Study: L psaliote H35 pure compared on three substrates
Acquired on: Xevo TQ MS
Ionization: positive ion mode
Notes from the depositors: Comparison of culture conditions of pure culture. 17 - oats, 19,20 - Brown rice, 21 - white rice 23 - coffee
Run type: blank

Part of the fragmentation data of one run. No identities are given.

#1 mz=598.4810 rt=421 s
Product m/z	I
73.0294	7
89.0527	29
89.0679	100
133.0884	61
177.1095	60
207.0370	10
207.0595	7
371.2281	16
395.2180	16
399.2090	22
400.2324	9
401.2182	7
423.2004	6
559.4750	7
559.5181	45
560.4962	9
560.5195	8
580.4979	8

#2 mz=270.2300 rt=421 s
Product m/z	I
107.0587	7
123.0354	10
158.1569	100
232.1884	6

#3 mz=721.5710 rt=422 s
Product m/z	I
87.0478	71
297.2176	54
380.3058	100
391.9201	63
470.2254	92
472.7958	54
510.3277	71
575.4723	58
593.3111	75
619.1075	58
629.3947	67
688.4883	58
719.5685	71

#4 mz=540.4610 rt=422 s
Product m/z	I
89.0609	99
93.9470	2
115.0605	3
133.0865	100
134.0887	13
177.1115	47
178.1125	3
221.1402	4
222.1357	3
239.1496	11
240.1462	3
283.1767	12
284.1797	4
302.1019	2
327.1999	84
328.2065	16
329.2038	5
460.0987	3

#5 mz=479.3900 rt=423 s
Product m/z	I
87.0421	20
89.0581	40
102.0684	22
133.0865	100
151.0922	17
175.0073	48
177.1143	40
239.1575	14
283.1798	75
301.2021	20
309.0841	19
371.1574	15
389.6936	18
416.3670	14
422.1862	15
441.3927	21
460.9461	25
464.2159	20

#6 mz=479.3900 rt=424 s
Product m/z	I
89.0561	31
133.0798	32
155.0711	14
177.1028	53
177.1150	100
178.0549	16
218.2020	17
283.1674	20
355.0356	19
371.1574	22
391.1947	16
399.1126	23

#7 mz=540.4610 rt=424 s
Product m/z	I
89.0608	59
102.1266	4
133.0875	100
133.1656	2
134.0838	2
134.0932	4
155.0719	3
177.1129	27
221.1399	7
239.1524	12
281.8030	3
283.2803	4
327.2006	80
328.1999	6
328.2185	4
540.4532	3

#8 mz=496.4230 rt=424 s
Product m/z	I
89.0597	53
89.0696	8
131.0731	3
133.0850	61
133.0934	18
134.0854	6
135.0933	4
177.1117	34
178.1158	3
195.1226	10
239.1468	4
241.1518	3
265.1637	5
283.1748	100
284.1740	9
285.1800	3
309.1075	3
368.7387	3

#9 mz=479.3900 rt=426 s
Product m/z	I
89.0617	100
121.1033	13
133.0878	12
133.0989	13
171.0677	11
239.1429	50
283.1663	50
283.1848	25
349.8031	15
405.9562	13
422.4310	14
434.1481	16
441.4270	12
442.3126	12
462.9768	16
472.0009	37

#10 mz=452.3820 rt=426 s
Product m/z	I
89.0611	45
90.0605	14
133.0874	100
140.1505	31
141.1448	17
166.0100	32
177.1026	23
177.1148	35
234.0367	14
236.0340	15
239.1532	43
300.0106	23
371.1600	53
372.1555	24
411.1027	14
412.1442	17
413.1252	12
413.2644	33

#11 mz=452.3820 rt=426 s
Product m/z	I
89.0602	80
91.0772	13
98.0980	10
133.0827	64
140.1398	18
151.1021	20
177.1074	51
197.1965	44
239.1484	97
240.1553	58
245.1037	18
300.0118	13
371.1649	100
372.1684	11
409.1520	61
410.4340	11
412.1428	15
414.2680	12

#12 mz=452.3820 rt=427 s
Product m/z	I
89.0646	79
133.0848	99
177.1123	13
178.1156	23
234.0410	13
237.1585	12
239.1497	49
300.0178	11
371.1662	100
372.1600	11
372.1808	11
392.9260	16
393.2063	9
409.2933	11
411.2256	15
413.2650	12
414.1412	11
420.3455	13

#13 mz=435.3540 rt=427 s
Product m/z	I
60.0251	26
111.1266	23
132.0863	23
140.1644	41
140.9652	27
145.1884	43
171.0521	27
205.0440	43
239.1525	52
255.0422	78
313.1678	50
324.2185	32
328.9632	27
357.1402	53
363.0883	26
396.4105	100
396.4331	59
398.4056	26

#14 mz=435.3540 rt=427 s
Product m/z	I
87.0484	33
133.0937	86
151.0960	21
172.9877	32
177.1163	32
195.1272	32
211.1994	50
239.1445	100
285.9717	20
300.0051	32
303.0504	67
369.3379	27
375.7562	21
382.0530	25
393.2132	25
394.3490	26
396.4291	48
397.4362	21

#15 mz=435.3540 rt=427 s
Product m/z	I
89.0611	44
98.9787	13
133.0844	47
139.9922	13
141.0288	12
195.1305	15
204.0803	100
210.1820	28
215.0319	16
227.2245	29
239.1531	81
276.7891	12
309.0932	41
325.0865	41
393.3016	26
395.3531	53
396.3522	33
396.4126	20

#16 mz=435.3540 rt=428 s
Product m/z	I
89.0665	35
172.1083	29
183.1084	53
215.1878	22
239.1490	29
240.1485	100
265.0547	53
280.2277	36
315.8018	44
328.9754	31
355.0546	22
355.1732	90
357.1482	46
389.1629	25
390.3864	22
396.4271	92
398.2242	24
420.3438	44

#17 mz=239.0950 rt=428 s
Product m/z	I
89.0581	5
124.9351	7
130.1628	19
137.9239	7
140.9390	4
154.0058	23
194.9616	5
196.9378	10
196.9720	8
196.9947	8
197.9261	100
200.2025	14
200.2117	6
201.0491	5
214.9466	4
215.9402	8
223.1599	30

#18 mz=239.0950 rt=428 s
Product m/z	I
100.1078	14
124.9305	14
133.0907	7
144.0945	6
150.0600	6
195.9186	8
196.9284	12
197.9271	53
197.9401	100
198.9314	10
200.1903	27
200.2378	15
202.1079	7
216.9666	9
217.0855	6
220.1502	8
223.1530	8
223.1655	17

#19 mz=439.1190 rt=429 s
Product m/z	I
57.0703	4
59.9889	4
116.0517	43
140.1404	7
172.1160	100
173.1200	8
174.1145	8
234.0401	13
236.0408	5
267.0145	7
269.0212	5
311.9998	4
350.0919	5
382.0505	7
383.0577	4
384.0579	7
400.9904	10
432.3875	3

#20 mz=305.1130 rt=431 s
Product m/z	I
98.8896	62
122.0283	32
127.1616	36
135.1111	37
154.0247	30
155.0013	66
162.0364	42
193.0431	28
221.9780	52
247.2237	36
260.8001	75
261.1616	63
265.0262	30
266.9897	100
267.9956	53
268.0992	33
273.2649	36
293.0983	73

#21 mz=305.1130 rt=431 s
Product m/z	I
90.0223	10
124.0854	19
149.0148	47
149.9562	21
150.9947	10
172.1226	12
178.9777	11
193.0413	10
202.0823	12
232.1249	19
247.0723	16
265.0111	16
265.0235	100
266.9914	47
267.0038	31
267.0203	24
267.3356	12
268.0591	29

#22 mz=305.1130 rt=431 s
Product m/z	I
112.9875	7
121.0297	10
189.0108	9
195.9259	7
204.0921	9
250.9663	13
265.0223	21
265.0674	6
267.0009	100
267.0265	7
267.1237	13
267.9902	26
268.0073	7
270.1259	7
273.0937	7
286.1282	11
287.1497	9
288.1277	13

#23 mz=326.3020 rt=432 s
Product m/z	I
98.9622	8
100.9603	5
115.9631	9
117.9597	5
174.8562	6
174.8671	9
176.8611	7
202.8560	23
204.8527	11
215.8646	6
215.8898	91
216.8876	8
217.8847	51
220.8695	5
233.9010	5
243.8837	100
244.8837	20
245.8804	49

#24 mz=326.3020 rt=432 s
Product m/z	I
98.9623	16
115.9662	13
174.8669	9
194.8792	4
201.8934	4
202.8584	21
204.8549	11
215.8895	100
216.8905	22
217.8838	41
219.8810	10
233.9000	5
243.8840	98
244.0208	6
244.8858	27
245.8811	42
246.8836	8
284.2925	5

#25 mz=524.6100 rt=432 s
Product m/z	I
89.0600	10
133.0803	9
133.0891	14
134.1578	4
226.1506	2
239.1544	2
252.2679	3
262.0959	3
283.1750	2
291.1666	3
303.2943	3
327.2007	17
328.1189	2
493.4075	4
509.4073	2
514.9244	3
522.5910	6
524.6069	100

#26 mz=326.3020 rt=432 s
Product m/z	I
98.9623	17
115.9612	12
167.8631	6
174.8611	12
176.8572	5
202.8577	18
203.8569	6
204.8498	6
215.8888	100
216.8914	13
217.8851	32
218.8867	8
243.8841	90
244.8723	5
244.8848	16
245.8805	39
246.8776	5
284.2826	8

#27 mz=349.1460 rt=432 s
Product m/z	I
107.0854	16
168.9814	25
228.0392	17
267.1295	32
268.0577	50
270.0997	55
280.2346	21
288.2484	100
308.2964	21
309.0857	21
309.1952	15
312.3161	17
314.2564	21
331.1393	16
332.1427	53

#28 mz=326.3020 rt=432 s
Product m/z	I
98.9630	10
100.9564	7
115.9659	4
174.8606	12
197.8721	4
199.8955	5
202.8574	30
203.8607	4
204.8538	6
215.8895	98
216.8900	12
217.8842	53
243.8858	100
244.8828	15
245.8803	43
246.8846	13
247.8811	7
269.9859	6

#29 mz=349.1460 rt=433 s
Product m/z	I
161.1302	37
167.0349	39
185.0126	37
227.0367	32
268.0638	37
306.0276	54
331.1394	100

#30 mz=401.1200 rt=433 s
Product m/z	I
103.0399	4
115.9647	3
176.9863	3
229.0169	5
266.9998	3
274.8026	7
283.2520	9
283.2708	6
289.1025	4
318.1720	3
322.0585	4
327.1980	3
361.2179	4
361.2659	3
362.2815	4
362.3037	4
399.3079	20
401.1212	100

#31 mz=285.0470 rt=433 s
Product m/z	I
117.0027	49
137.9646	54
165.8775	36
197.1166	44
243.1003	100
244.2930	75

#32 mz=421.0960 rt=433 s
Product m/z	I
116.0570	49
295.1549	57
297.7627	60
300.8551	86
305.1227	57
321.1131	80
339.0687	100
341.2634	71
349.1024	46
351.0438	49
367.1551	45
380.3349	66
383.1947	37
390.1870	57
401.9896	37
403.0008	80
403.2429	51
404.2445	60

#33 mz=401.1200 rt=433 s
Product m/z	I
133.0860	28
172.1384	30
195.9188	26
242.2802	23
269.2013	25
283.2681	30
320.8585	21
360.3287	100
361.0424	26
363.3145	21
370.1765	28

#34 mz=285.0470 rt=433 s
Product m/z	I
119.0858	58
138.1306	58
157.0477	100
172.0324	38
201.9182	96
204.0221	31
215.8945	44
216.8826	38
243.8901	98
245.1066	47
245.9750	67
246.2250	91
257.2044	31

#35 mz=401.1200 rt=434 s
Product m/z	I
117.9585	35
218.8692	18
269.9969	35
274.0993	26
274.2611	27
283.1671	38
283.2552	46
290.0838	23
341.1970	27
356.1318	17
359.2701	30
366.0601	20
399.3205	100

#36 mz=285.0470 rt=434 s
Product m/z	I
111.0432	25
127.0708	45
157.0499	81
173.0864	44
193.8696	55
201.9747	20
203.8546	38
215.8868	53
231.1564	100
240.2317	69
243.2608	20
267.0046	34
268.9763	23

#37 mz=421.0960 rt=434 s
Product m/z	I
83.0792	57
164.1200	39
188.0473	52
235.7665	27
240.2332	26
250.1732	41
254.0744	36
274.7868	27
310.1041	66
311.2802	25
321.1504	46
339.1452	27
342.2790	28
348.2252	30
380.3205	41
386.3125	48
402.9877	100
407.1895	30

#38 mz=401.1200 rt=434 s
Product m/z	I
79.0431	97
87.0425	40
89.0634	42
117.9626	44
133.0879	48
210.0175	42
274.7961	71
276.7777	65
283.2600	48
290.7851	77
313.0185	58
318.9950	55
347.1561	48
359.1652	77
361.0906	42
399.2917	100
399.3071	84

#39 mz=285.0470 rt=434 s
Product m/z	I
98.9699	65
109.1052	35
116.9648	33
135.9732	38
149.0251	52
175.8602	100
187.1235	44
242.0588	44
244.8887	56
245.0523	83
246.1055	71
265.9435	31
268.2947	52
268.9809	29

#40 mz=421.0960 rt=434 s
Product m/z	I
115.9677	29
151.0423	32
172.9887	30
184.8914	36
245.1016	41
332.3107	22
361.1390	24
364.1235	30
366.1641	85
375.1200	100
401.9786	53
402.9821	100
404.2741	39

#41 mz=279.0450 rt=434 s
Product m/z	I
81.0720	9
112.0114	11
123.0038	15
154.9969	7
174.0321	10
199.8633	7
201.0216	12
201.0480	100
201.1264	18
202.0443	7
205.1964	9
216.2696	7
230.8819	13
236.9888	8
237.0157	7
242.2813	18

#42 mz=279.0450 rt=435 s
Product m/z	I
77.0409	7
134.0972	7
183.0267	4
201.0490	100
202.0413	5
202.0573	14
237.1558	5
239.9145	18

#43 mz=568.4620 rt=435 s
Product m/z	I
87.0448	11
89.0651	8
90.0664	7
133.0858	100
177.1155	15
221.1454	16
245.1083	9
291.1314	9
327.2030	37
371.2192	12
372.2244	10
401.8439	7
402.9799	6
428.7077	12
464.3206	14
480.0047	6
552.4644	13
568.4537	34

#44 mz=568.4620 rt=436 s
Product m/z	I
58.0387	18
89.0639	47
133.0856	100
141.0697	20
239.1520	21
248.0979	18
283.1725	21
288.1414	33
295.2656	16
339.2885	17
371.1781	20
371.2195	14
399.3980	15
413.0994	23
461.2001	22
511.3285	15
523.1765	15
530.4467	17

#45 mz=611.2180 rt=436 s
Product m/z	I
73.0475	10
147.0672	8
221.0844	33
222.0857	9
266.9983	33
267.9985	10
268.9966	8
281.0524	30
282.0507	11
283.0547	5
326.9635	6
355.0691	100
356.0707	38
357.0678	36
358.0659	8
400.9848	11
402.9800	5
417.0308	4

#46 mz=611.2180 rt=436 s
Product m/z	I
73.0481	13
147.0646	7
221.0855	27
222.0930	4
223.0805	6
267.0008	34
267.9982	12
268.9943	10
281.0516	23
282.0508	9
283.0479	4
355.0705	100
356.0693	48
357.0690	32
358.0669	7
400.9821	10
415.0424	6
416.0411	5

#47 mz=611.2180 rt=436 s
Product m/z	I
73.0494	7
147.0648	6
221.0854	32
222.0849	8
266.9992	31
267.9986	18
268.9991	6
281.0511	34
282.0504	8
355.0720	100
356.0703	49
357.0695	40
358.0674	8
400.9874	15
401.9902	5
415.0351	11
417.0338	6
609.3281	6

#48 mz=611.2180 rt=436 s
Product m/z	I
73.0478	9
147.0683	5
221.0856	25
222.0862	15
223.0804	4
267.0002	34
267.9970	8
268.9943	6
281.0527	28
282.0431	6
282.0601	4
283.0490	8
355.0699	100
356.0719	44
357.0683	21
400.9820	12
402.9808	5
415.0315	8

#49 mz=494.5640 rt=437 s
Product m/z	I
89.0612	11
90.0644	3
90.9759	1
133.0853	4
145.0382	1
172.1109	2
177.1139	9
239.1426	3
283.1738	9
284.1766	1
289.1204	1
300.0053	3
301.2111	2
301.9844	2
361.8634	1
383.0244	1
454.3385	1
494.5664	100

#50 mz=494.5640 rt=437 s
Product m/z	I
89.0639	13
89.1257	2
99.0046	2
102.0928	3
133.0799	3
133.0884	11
177.1117	2
215.0138	1
217.1195	1
243.8820	1
269.1959	1
283.1758	15
284.1718	5
299.9945	2
301.9964	2
370.1073	2
454.3803	3
494.5664	100

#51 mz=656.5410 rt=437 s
Product m/z	I
73.0300	16
89.0615	100
168.7915	13
222.1404	23
224.9689	27
239.7796	17
284.8441	24
329.2862	24
333.8226	20
364.4416	14
383.2443	15
415.2477	44
434.3083	21
436.7017	14
443.2444	23
445.9417	28
563.5538	14
645.5248	25

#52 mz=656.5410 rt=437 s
Product m/z	I
87.0431	21
89.0693	38
133.0803	42
133.0948	14
134.0837	20
199.1763	58
221.1327	14
359.3266	17
373.3270	15
439.3254	46
439.3876	23
460.2899	17
467.3859	14
467.4170	16
566.2660	100
619.5803	73
638.5433	14
656.5405	20

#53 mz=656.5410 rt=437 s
Product m/z	I
73.0288	36
89.0641	81
133.0852	100
175.0865	43
177.1123	38
205.1090	42
267.2638	31
283.1696	38
301.2924	27
371.2226	45
415.2664	35
443.2448	44
459.2862	47
460.2777	89
467.3838	33
494.9863	40
533.0187	38
592.4246	53

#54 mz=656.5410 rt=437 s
Product m/z	I
89.0575	53
89.0663	100
90.0610	47
102.1303	29
133.0809	33
177.1183	94
221.1415	46
269.2670	36
372.2816	53
375.1095	58
468.3802	31
509.3058	27
535.7465	27
574.8120	35
584.5555	33
595.3906	31
598.2615	38
656.5320	49

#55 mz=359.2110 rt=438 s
Product m/z	I
74.9048	49
134.9315	51
178.0849	57
185.2026	54
201.0084	78
217.8571	68
259.7311	57
275.1068	57
303.3144	100

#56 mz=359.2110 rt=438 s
Product m/z	I
211.9626	35
291.0428	81
315.2728	67
318.2268	100
318.2467	36
321.2696	43
342.1653	36
343.2165	38

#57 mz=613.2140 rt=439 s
Product m/z	I
89.0584	16
133.0854	17
161.0925	11
221.0781	20
223.0791	50
223.0929	12
266.9958	22
268.0052	14
268.9972	42
281.0533	16
283.0500	53
284.0500	11
355.0737	57
356.0705	49
357.0679	100
358.0629	33
402.9817	21
403.9761	20

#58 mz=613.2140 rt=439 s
Product m/z	I
73.0467	17
221.0847	29
222.0857	25
223.0865	16
267.0062	18
268.9985	20
282.0461	17
282.0637	11
283.0355	12
355.0686	45
356.0682	34
357.0707	100
358.0685	36
359.0636	26
359.0799	12
371.2299	11
402.9868	17
403.9814	11

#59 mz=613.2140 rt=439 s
Product m/z	I
133.0871	8
221.0872	22
222.0867	11
223.0878	13
266.9995	27
267.9985	8
268.9979	17
281.0483	9
283.0528	14
284.0514	9
355.0747	44
356.0780	35
357.0677	100
358.0706	25
359.0685	8
402.9836	14
403.9955	12
415.2440	8

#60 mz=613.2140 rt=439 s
Product m/z	I
89.0654	16
221.0863	29
222.0795	16
222.0884	28
223.0808	19
266.9936	28
267.9978	18
281.0564	51
282.0510	18
282.2838	13
283.0473	28
355.0740	50
356.0571	16
356.0747	54
357.0717	100
358.0642	20
358.0797	28
599.6232	14
